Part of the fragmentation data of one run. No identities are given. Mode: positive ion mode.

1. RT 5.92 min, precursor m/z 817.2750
420.132  100.0
421.136  42.6
422.140  15.8
537.388  6.0
421.198  5.0
423.136  4.7
270.901  4.5
329.022  4.5
537.437  4.4
423.029  4.3
406.023  4.0
418.095  3.8
419.969  3.7
638.174  3.7
104.950  3.6
380.883  3.6
633.106  3.6
277.840  3.6
331.691  3.6
391.848  3.5
223.977  3.4
415.462  3.4

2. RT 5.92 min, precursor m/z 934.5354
537.395  100.0
538.400  40.2
420.132  27.3
539.397  11.2
421.136  7.9
540.404  6.1
395.778  3.4
423.197  3.4
422.143  3.2
229.172  3.1
356.670  3.1

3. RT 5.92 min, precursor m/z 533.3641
533.361  100.0
97.041  29.3
513.176  23.6
531.401  23.6
271.078  21.6
333.117  21.6
383.311  19.7
263.131  19.2
132.014  17.8
289.150  17.8
473.994  17.8
133.976  16.8
143.014  15.4
472.240  14.9
531.465  14.9
436.983  14.4
410.302  13.9
262.025  13.5
397.705  13.5
491.467  13.5
531.222  12.5
463.908  12.0

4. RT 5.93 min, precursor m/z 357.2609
357.260  100.0
119.082  10.9
132.958  10.2
162.085  9.0
341.135  9.0
133.986  8.7
167.085  8.5
227.145  8.5
182.127  8.3
174.850  7.8
241.181  7.8
291.024  6.4
262.064  5.7
221.749  1.2

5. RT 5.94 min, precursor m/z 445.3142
445.317  100.0
210.930  13.5
332.710  11.7
295.085  9.8
407.219  9.3
401.165  8.9
293.116  8.6
428.260  8.6
325.206  7.5
343.735  7.5
131.083  7.0
350.692  7.0
292.003  6.5
346.745  6.5
222.057  6.3
313.864  6.3
188.923  5.8
251.173  5.8
378.404  5.8
437.182  5.6
383.154  4.9
428.462  3.0

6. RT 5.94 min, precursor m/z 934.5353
537.394  100.0
420.132  52.7
538.399  51.9
539.400  15.4
421.136  14.1
476.788  11.5
422.152  11.3
706.795  9.7
138.898  9.5
107.964  9.3
409.137  9.3
517.467  9.1
120.985  8.9
422.167  8.7
422.845  8.5
448.650  8.5
343.229  8.3
321.130  8.1
380.409  8.1
382.189  8.1
415.859  8.1
367.161  7.9

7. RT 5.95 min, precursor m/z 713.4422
713.441  100.0
318.724  7.9
516.250  7.8
170.095  7.6
259.101  7.6
319.154  7.6
216.094  7.3
455.990  7.0
308.115  6.7
611.942  6.6
221.123  6.4
240.896  6.3
555.145  6.3
327.190  6.1
476.766  6.1
540.583  6.1
599.350  6.1
369.143  6.0
371.167  6.0
160.841  5.8
466.170  5.8
672.098  5.8

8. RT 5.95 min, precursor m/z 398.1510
287.082  100.0
269.070  87.5
241.079  64.2
181.089  56.7
288.087  55.0
283.153  45.0
263.096  42.5
303.254  40.0
208.164  39.2
283.263  36.7
171.114  35.0
151.143  34.2
296.283  32.5
169.097  31.7
270.068  31.7
206.173  30.0
233.056  29.2
197.202  27.5
297.054  26.7
129.141  25.8
284.256  25.8
330.163  24.2

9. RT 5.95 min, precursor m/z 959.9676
271.091  100.0
407.194  55.5
465.890  52.5
272.091  44.6
364.238  42.6
513.231  40.6
537.400  40.6
409.178  39.6
502.795  39.6
559.157  36.6
541.176  35.6
852.205  35.6
328.170  34.6
610.815  34.6
444.818  33.7
809.402  33.7
270.969  32.7
408.195  31.7
783.286  31.7
540.153  28.7
602.829  28.7
666.732  28.7

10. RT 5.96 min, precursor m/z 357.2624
357.261  100.0
158.928  25.9
168.105  24.4
335.348  24.4
222.122  23.9
133.096  22.8
119.079  21.3
165.089  20.8
247.083  19.8
189.095  19.3
148.978  18.8
328.127  17.3
329.159  15.7
355.310  15.7
204.943  13.2
258.017  11.2
298.143  4.6
133.118  3.6

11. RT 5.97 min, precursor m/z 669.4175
669.421  100.0
420.128  9.9
419.186  9.3
597.322  9.3
131.149  9.0
476.788  8.8
537.406  8.8
549.575  8.8
111.078  8.6
480.445  8.6
407.174  8.4
435.216  8.4
667.725  8.4
405.253  8.1
529.773  8.1
501.261  7.9
457.002  7.7
518.727  7.7
313.248  7.3
418.986  7.3
315.114  7.2
665.710  7.2

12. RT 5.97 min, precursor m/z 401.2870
401.286  100.0
283.263  45.7
119.088  32.4
270.203  30.6
117.897  30.1
303.913  30.1
133.070  26.6
151.057  25.4
233.072  24.3
259.092  23.1
122.089  22.5
169.017  22.5
275.008  22.5
369.212  22.5
214.800  22.0
288.084  22.0
311.303  20.8
287.065  19.7
305.233  19.7
150.053  19.1
215.112  17.9
284.263  17.9

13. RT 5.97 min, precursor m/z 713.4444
211.149  100.0
371.150  79.3
134.071  77.6
183.098  77.6
203.867  77.6
657.285  77.6
280.977  72.4
274.104  67.2
367.112  67.2
603.059  67.2
156.071  65.5
329.144  65.5
144.001  60.3
387.131  60.3
552.939  58.6
711.422  58.6
453.931  56.9
407.195  55.2
559.002  55.2
285.143  53.4
709.454  53.4
560.745  51.7

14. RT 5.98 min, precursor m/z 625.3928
625.393  100.0
185.078  10.6
375.194  7.1
243.120  6.4
196.822  6.3
574.152  6.2
259.120  5.8
187.094  5.3
303.136  5.0
111.049  4.9
215.086  4.9
155.067  4.6
171.061  4.6
184.047  4.6
325.963  4.6
125.058  4.5
260.105  4.5
306.130  4.5
401.103  4.5
565.486  4.5
170.090  4.4
127.033  4.3

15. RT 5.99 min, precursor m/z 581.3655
581.367  100.0
171.066  12.7
347.166  8.2
549.341  8.0
439.474  7.4
193.057  6.6
294.118  6.6
242.921  6.5
333.077  6.5
200.105  6.2
257.144  6.2
259.126  6.2
376.202  6.1
515.052  6.1
111.045  6.0
331.166  6.0
97.996  5.8
488.431  5.8
215.091  5.7
571.903  5.7
347.012  5.6
418.029  5.6

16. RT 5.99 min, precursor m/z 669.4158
669.416  100.0
240.137  30.4
606.386  28.7
156.073  27.5
184.074  26.3
331.184  26.3
452.156  25.7
243.129  24.0
562.763  24.0
537.386  22.8
570.367  22.8
326.895  22.2
459.797  22.2
283.260  21.6
435.777  21.6
460.164  21.6
289.698  21.1
406.163  21.1
424.086  21.1
301.133  20.5
640.675  20.5
164.918  19.3

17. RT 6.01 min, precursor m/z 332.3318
240.266  100.0
332.337  70.8
241.249  28.6
211.068  27.4
232.911  26.3
198.195  24.6
184.206  23.4
215.133  22.9
241.278  22.9
289.180  21.7
97.002  19.4
217.067  18.9

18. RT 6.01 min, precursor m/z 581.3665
581.367  100.0
310.864  9.3
349.198  9.3
537.349  9.3
228.133  9.1
201.069  8.4
358.141  8.4
200.097  8.0
352.211  8.0
335.960  7.3
199.096  7.1
398.916  7.1
523.288  7.1
156.175  6.9
388.373  6.9
162.813  6.7
243.113  6.7
389.661  6.7
579.355  6.7
141.045  6.5
299.175  6.5
155.075  6.2

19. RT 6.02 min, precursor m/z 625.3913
625.397  100.0
622.450  63.7
110.053  62.6
198.117  61.5
415.125  58.3
199.099  56.1
335.865  54.9
142.063  53.9
490.152  51.7
319.136  49.4
391.208  49.4
583.528  47.2
222.903  46.1
372.900  46.1
231.089  45.0
151.121  41.7
172.076  41.7
376.865  41.7
387.244  37.4
584.268  37.4
357.136  36.3
384.164  36.3

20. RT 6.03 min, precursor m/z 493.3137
493.314  100.0
155.072  22.3
419.187  15.2
438.199  13.4
253.143  11.5
219.072  11.3
421.202  11.3
119.082  10.4
240.990  10.4
451.155  10.0
460.823  9.8
96.923  9.6
194.973  9.5
437.175  9.5
111.045  9.3
212.039  9.3
236.133  9.3
242.072  9.1
358.145  8.9
98.034  8.5
156.079  8.5
284.136  8.5

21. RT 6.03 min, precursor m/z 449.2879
449.290  100.0
105.077  20.7
291.031  19.4
369.142  17.8
297.772  17.1
387.159  16.8
194.026  16.4
281.116  15.8
120.120  15.1
180.158  15.1
284.142  15.1
257.289  14.8
294.754  14.5
401.164  14.5
176.068  14.1
273.018  14.1
135.103  13.8
155.066  13.5
170.202  13.5
269.138  13.5
277.009  13.5
406.156  13.5

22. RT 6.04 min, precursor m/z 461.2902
412.198  100.0
414.951  84.8
225.108  79.6
461.285  78.0
274.111  71.2
280.914  71.2
163.002  69.5
333.194  66.1
365.159  64.4
214.917  62.7
314.108  61.0
373.178  59.3
302.167  54.2
353.168  54.2
155.009  50.8
363.115  44.1
268.991  40.7
390.196  40.7
287.832  39.0
458.779  33.9
357.148  30.5
405.362  30.5

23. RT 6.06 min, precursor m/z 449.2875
449.288  100.0
410.189  22.9
240.980  21.6
222.974  20.4
275.038  19.6
284.146  18.8
365.139  18.8
369.145  18.8
383.152  18.0
365.097  17.6
401.166  17.6
199.090  16.3
107.903  15.9
258.993  15.9
338.175  15.9
238.248  15.5
367.169  15.5
160.922  14.7
437.183  14.3
338.797  13.5
429.299  13.5
235.167  12.7

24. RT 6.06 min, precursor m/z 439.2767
371.168  100.0
183.106  73.1
254.074  70.2
112.957  67.2
262.138  67.2
281.118  67.2
271.166  65.7
358.156  62.7
210.996  61.2
177.094  59.7
434.192  59.7
179.043  58.2
282.133  58.2
372.163  55.2
151.064  53.7
351.129  53.7
405.170  53.7
274.078  52.2
401.150  50.7
355.149  49.2
357.102  49.2
270.004  47.8

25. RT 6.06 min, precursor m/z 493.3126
493.315  100.0
341.028  46.9
365.150  46.9
149.094  43.4
178.977  42.5
142.059  40.7
271.953  39.8
367.142  38.9
273.176  38.1
444.160  38.1
284.142  35.4
412.130  35.4
421.181  35.4
98.964  33.6
388.974  31.9
441.216  31.0
188.005  30.1
358.141  30.1
191.022  29.2
248.079  27.4
383.159  27.4
433.259  27.4

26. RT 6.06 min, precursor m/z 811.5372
811.531  100.0
537.412  22.4
158.969  19.9
538.397  17.8
107.963  15.7
183.109  15.7
374.166  15.0
394.326  14.7
357.136  14.3
242.924  14.0
386.673  14.0
298.287  12.6
293.157  12.2
335.046  12.2
371.158  12.2
408.216  12.2
575.092  12.2
779.315  12.2
166.085  11.9
461.237  11.5
365.915  11.2
448.794  11.2

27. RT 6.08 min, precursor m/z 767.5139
767.514  100.0
765.495  8.9
191.110  7.4
544.004  6.5
379.071  6.2
538.314  6.2
765.421  5.8
383.864  5.7
677.414  5.7
756.516  5.7
439.237  5.5
763.385  5.5
372.163  5.2
381.054  5.2
429.052  5.2
705.326  5.2
371.170  5.1
389.174  5.1
537.395  5.1
299.182  5.0
490.457  5.0
471.008  4.8

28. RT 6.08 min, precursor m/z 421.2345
321.147  100.0
146.984  80.4
421.240  59.8
329.907  47.3
243.176  45.5
189.101  42.8
221.055  42.0
177.083  39.3
396.681  39.3
120.968  38.4
140.958  38.4
203.047  36.6
249.174  34.8
221.938  33.9
241.181  33.9
265.082  32.2
242.097  30.3
222.063  25.9
419.193  25.0
284.149  24.1
369.254  21.4
407.356  21.4

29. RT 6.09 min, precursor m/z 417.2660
221.052  100.0
321.142  66.7
297.279  43.8
144.111  39.5
337.165  38.6
283.257  37.7
263.862  36.8
253.202  35.1
284.256  32.4
146.980  31.6
389.174  31.6
415.291  29.8
373.093  28.1
305.150  27.2
214.113  23.7
274.032  23.7
339.175  20.2
404.757  14.0

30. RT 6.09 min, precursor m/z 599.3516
371.161  100.0
505.362  77.8
472.124  66.7
225.104  62.2
552.343  53.3
366.228  52.2
596.251  51.1
123.114  50.0
422.142  48.9
193.874  47.8
261.867  47.8
368.219  46.7
507.320  42.2
326.892  41.1
387.147  40.0
126.950  37.8
279.229  37.8
439.153  37.8
352.222  36.7
380.832  36.7
506.366  34.4
354.182  33.3

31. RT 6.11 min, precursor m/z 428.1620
287.082  100.0
269.074  79.0
315.075  32.5
270.077  27.4
288.086  25.0
182.799  12.5
269.133  11.2
382.164  11.0
269.294  10.8
296.080  10.0
297.066  9.8
132.841  9.4
372.169  9.4
371.165  9.2
240.067  9.0
102.033  8.8
364.149  8.8
382.061  8.8
214.072  8.6
157.892  8.4
241.083  8.4
338.310  8.4

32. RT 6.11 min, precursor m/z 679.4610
679.458  100.0
371.168  8.3
537.410  5.7
177.094  4.6
360.352  4.4
404.217  4.3
675.669  4.3
458.250  4.1
284.153  3.8
600.062  3.5
322.134  3.5
327.205  3.5
366.125  3.5
424.005  3.5
156.181  3.4
226.951  3.4
552.935  3.3
617.440  3.3
677.310  3.2
243.943  3.1
633.533  3.1
511.590  3.0

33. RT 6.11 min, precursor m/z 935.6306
421.235  100.0
422.241  32.2
419.187  25.9
321.145  22.3
203.045  13.1
120.968  10.2
538.400  9.4
359.133  9.0
421.766  8.8
720.950  8.8
726.789  8.8
382.049  8.2
388.056  8.0
422.322  7.7
373.431  7.5
537.388  7.3
311.120  7.0
288.166  6.8
370.824  6.8
436.933  6.8
538.439  6.6
603.055  6.6

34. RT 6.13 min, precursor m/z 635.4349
635.432  100.0
411.157  4.4
633.873  4.1
407.067  3.3
139.008  3.2
254.011  3.2
142.056  3.0
133.935  2.9
597.865  2.9
555.517  2.8
394.366  2.8
559.549  2.7
379.792  2.6
200.018  2.6
486.401  2.6
524.154  2.5
458.029  2.4
249.976  2.4
387.151  2.4
287.153  2.3
357.264  2.3
298.164  2.2

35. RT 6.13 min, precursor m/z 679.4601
679.458  100.0
341.109  6.3
183.095  5.8
353.138  5.6
346.034  5.5
235.005  5.2
295.120  5.2
675.509  5.0
325.002  4.8
437.174  4.8
389.174  4.7
607.564  4.7
668.291  4.7
337.118  4.6
339.255  4.6
419.174  4.6
633.447  4.6
226.957  4.4
355.160  4.4
357.155  4.4
558.264  4.3
371.151  4.2

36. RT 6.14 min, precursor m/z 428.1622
287.083  100.0
297.063  60.0
315.079  52.4
241.085  50.3
168.082  34.5
302.108  34.5
309.276  34.5
298.052  30.3
322.016  29.7
241.206  24.8
263.067  24.8
371.158  24.8
269.071  24.1
177.091  23.4
358.149  23.4
142.971  22.8
288.092  22.8
315.050  22.8
222.179  22.1
271.078  22.1
311.285  22.1
382.170  21.4

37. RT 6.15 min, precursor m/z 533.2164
533.218  100.0
404.135  11.2
530.205  9.8
475.104  6.8
531.222  6.4
330.008  6.2
269.086  6.1
275.094  6.1
270.073  5.9
515.195  5.9
293.106  5.8
161.896  5.7
213.014  5.6
388.860  5.6
530.717  5.4
371.051  5.2
407.112  5.2
454.424  5.2
296.086  5.1
484.052  5.1
216.987  5.0
365.124  5.0

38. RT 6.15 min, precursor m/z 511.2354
287.083  100.0
269.071  79.9
382.156  55.9
297.066  44.8
315.077  43.0
383.163  27.5
288.089  24.9
298.070  17.3
364.146  15.0
270.073  14.7
316.080  11.4
314.090  9.8
289.088  5.6
299.069  5.4
241.078  4.7
254.779  4.7
365.149  4.1
272.092  4.0
154.813  3.7
366.274  3.6
189.134  3.5
294.915  3.5

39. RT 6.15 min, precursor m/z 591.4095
591.410  100.0
533.213  5.0
418.759  4.2
430.014  3.7
540.242  3.7
172.040  3.6
277.217  3.5
543.675  3.4
381.214  3.1
232.116  3.0
527.234  3.0
197.983  2.9
294.280  2.9
567.185  2.9
489.096  2.9
549.305  2.8
111.987  2.7
558.810  2.7
388.040  2.7
577.147  2.7
355.273  2.6
456.119  2.6

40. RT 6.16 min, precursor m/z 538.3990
538.394  100.0
382.150  87.5
371.154  76.1
303.990  61.4
133.087  56.8
222.992  55.7
269.083  53.4
369.210  52.3
191.129  51.1
269.054  51.1
359.035  51.1
156.953  50.0
391.987  50.0
394.987  50.0
439.350  50.0
535.216  50.0
352.152  48.9
317.915  47.7
326.212  47.7
245.067  46.6
468.155  45.5
495.057  45.5

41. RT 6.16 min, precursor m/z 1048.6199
533.218  100.0
534.221  62.8
535.226  15.6
537.395  12.2
536.229  7.0

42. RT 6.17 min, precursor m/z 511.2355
287.083  100.0
269.073  96.9
382.156  65.9
297.067  57.8
315.078  45.5
288.084  33.3
383.160  28.9
270.076  19.1
298.070  14.4
316.080  13.0
314.094  11.9
364.141  11.2
289.091  8.4
365.148  5.8
384.164  4.5
296.085  4.2
241.076  4.2
271.078  3.1

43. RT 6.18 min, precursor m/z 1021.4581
382.158  100.0
410.152  55.3
383.159  35.5
411.156  14.7
315.080  11.6
297.067  9.7
511.233  7.6
314.091  7.0
269.069  4.9
384.160  4.4
287.084  3.7
316.082  3.6

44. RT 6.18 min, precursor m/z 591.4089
591.406  100.0
272.125  9.7
532.347  9.3
256.125  9.1
388.059  9.1
395.062  8.7
371.143  8.3
456.106  8.2
438.112  8.0
567.193  7.4
438.341  7.0
263.132  6.8
369.133  6.8
111.043  6.5
499.330  6.5
516.229  6.5
534.158  6.5
587.806  6.3
371.170  6.1
376.075  5.7
439.458  5.7
534.231  5.7

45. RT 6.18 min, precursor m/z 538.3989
538.400  100.0
535.228  47.8
510.082  30.2
493.535  24.4
371.168  23.4
232.869  22.4
334.038  21.5
211.150  21.0
488.340  20.5
536.239  20.0
495.079  19.0
242.082  18.5
409.122  18.5
334.216  18.0
221.201  17.1
298.071  17.1
369.205  16.6
315.086  16.1
382.155  15.6
529.985  15.6
419.240  15.1
177.102  14.6

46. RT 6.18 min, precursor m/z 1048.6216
533.218  100.0
534.222  55.5
535.223  21.8
537.395  14.9
536.223  8.7
538.397  3.9

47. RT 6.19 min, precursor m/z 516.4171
143.017  100.0
271.076  58.3
288.088  46.1
289.088  40.3
316.069  36.9
298.065  32.0
122.021  29.1
433.139  29.1
287.091  27.2
270.075  26.2
382.149  25.7
115.021  25.2
269.074  25.2
105.000  20.9
242.069  19.9
299.074  19.9
318.103  19.4
365.147  18.9
432.237  18.9
260.803  18.4
300.076  18.4
315.082  18.0

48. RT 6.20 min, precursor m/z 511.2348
287.082  100.0
269.071  68.2
382.156  47.0
315.077  37.4
297.066  24.4
288.086  21.2
314.092  18.0
383.157  17.4
270.076  15.1
316.083  13.4
298.069  10.0
364.145  8.8
365.149  8.2
289.094  6.0
384.166  5.5
271.083  4.2

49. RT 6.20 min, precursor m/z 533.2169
533.216  100.0
363.073  5.9
404.140  5.5
287.097  5.4
466.181  5.3
531.226  5.3
383.197  5.1
465.659  5.1
515.230  5.1
461.464  4.9
468.338  4.9
480.241  4.9
385.193  4.8
438.103  4.8
337.067  4.7
198.911  4.6
327.932  4.6
509.207  4.6
492.676  4.5
493.233  4.4
271.084  4.3
471.172  4.2

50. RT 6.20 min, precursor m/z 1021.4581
382.155  100.0
410.148  44.2
383.160  36.6
315.082  11.8
411.151  9.1
297.066  7.0
511.237  5.3
384.164  5.2
314.097  4.9
269.070  4.5
251.883  3.7
512.223  3.7
298.078  3.5
323.786  3.2

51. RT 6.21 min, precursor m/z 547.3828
547.379  100.0
545.384  17.5
422.984  17.1
371.161  16.1
387.240  15.0
182.901  14.7
450.934  12.9
241.985  11.5
343.110  11.5
132.988  11.2
299.853  11.2
343.230  10.5
281.084  10.1
196.900  9.8
362.194  9.8
435.191  6.6
403.365  4.5
467.206  4.2
335.144  3.5
495.158  3.5
408.823  1.7
502.282  1.7

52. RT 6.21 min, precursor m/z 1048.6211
533.216  100.0
534.220  68.7
537.395  25.2
535.223  21.2
538.402  7.9
536.222  5.7

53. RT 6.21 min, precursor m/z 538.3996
535.210  100.0
536.233  100.0
535.241  88.6
475.221  80.0
538.397  80.0
415.981  78.5
386.477  72.8
199.158  68.5
188.865  65.7
507.815  65.7
491.383  64.2
382.152  62.8
288.074  58.6
369.211  55.7
371.169  55.7
269.073  52.8
427.046  51.4
278.019  47.1
481.196  47.1
489.254  47.1
534.207  47.1
177.107  45.7

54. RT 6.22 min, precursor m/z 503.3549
503.357  100.0
130.948  15.8
147.067  15.8
417.135  15.8
261.037  15.2
439.153  13.7
501.337  13.4
201.007  12.4
383.159  12.1
457.330  12.1
371.178  11.8
435.150  11.8
440.159  11.8
451.201  11.5
187.059  11.2
322.062  10.6
319.062  10.2
177.022  9.9
419.162  9.0
388.895  8.7
279.132  8.4
319.140  8.4

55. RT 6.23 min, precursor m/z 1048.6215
537.396  100.0
533.217  85.9
538.398  31.4
534.218  31.0
535.220  13.8
539.400  9.0
536.219  5.0
531.832  4.2
527.348  3.8
536.312  3.8
468.067  3.6
539.462  3.5
273.895  3.4
396.459  3.4
453.190  3.4
538.321  3.3
332.155  3.2
500.758  3.2
372.168  3.1
379.974  3.1
388.805  3.1
1043.582  3.1

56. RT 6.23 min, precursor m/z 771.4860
771.485  100.0
226.961  16.2
133.981  13.1
227.130  12.5
371.165  12.1
751.062  11.2
173.054  9.8
513.189  9.8
421.230  9.6
345.109  9.4
486.796  8.8
419.251  8.5
243.117  8.3
253.012  8.3
303.036  8.1
761.341  8.1
537.396  7.9
565.993  7.7
311.285  7.5
433.843  7.3
439.157  7.3
491.286  7.3

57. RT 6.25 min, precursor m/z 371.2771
371.277  100.0
139.125  8.9
178.977  8.2
97.967  6.7
196.086  6.1
217.017  5.7
142.161  5.4
271.783  5.4
181.068  5.1
196.948  5.1
367.276  5.1
283.003  4.8
268.270  4.3
248.719  3.4
122.935  3.3
116.982  3.1
123.945  3.1
323.174  3.0
243.173  2.3

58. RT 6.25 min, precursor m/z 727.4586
727.461  100.0
287.143  17.2
514.714  10.2
372.178  10.0
725.336  9.2
524.163  8.3
257.148  7.5
578.376  7.5
136.007  7.3
146.836  7.2
641.350  6.8
199.096  6.7
132.983  6.5
188.051  6.5
375.199  6.5
401.106  6.5
627.994  6.5
111.039  6.3
376.194  6.3
674.510  6.3
340.896  6.0
642.353  6.0

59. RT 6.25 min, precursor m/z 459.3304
459.335  100.0
200.111  29.9
289.095  28.1
111.041  27.0
413.205  24.0
206.113  23.4
248.954  23.4
125.058  22.8
249.957  22.2
457.309  22.2
261.050  21.6
393.209  21.6
443.317  21.6
379.180  20.4
451.962  19.8
211.149  19.2
302.067  19.2
416.387  18.0
284.260  17.4
359.253  15.6
377.171  15.6
332.330  14.4

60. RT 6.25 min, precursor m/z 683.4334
683.436  100.0
597.325  16.0
557.305  8.2
371.165  7.1
405.191  5.3
132.044  4.3
331.166  4.3
301.144  4.2
577.888  4.2
387.150  4.1
513.185  4.1
171.073  4.0
199.094  4.0
419.225  4.0
127.042  3.9
246.111  3.9
463.248  3.9
573.092  3.9
227.079  3.8
681.148  3.8
408.180  3.7
666.132  3.7

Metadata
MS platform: maXis
Method: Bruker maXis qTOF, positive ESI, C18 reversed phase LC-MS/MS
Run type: standard
Material: natural product library compound MLS001141389
Title: NIH Natural Products Library
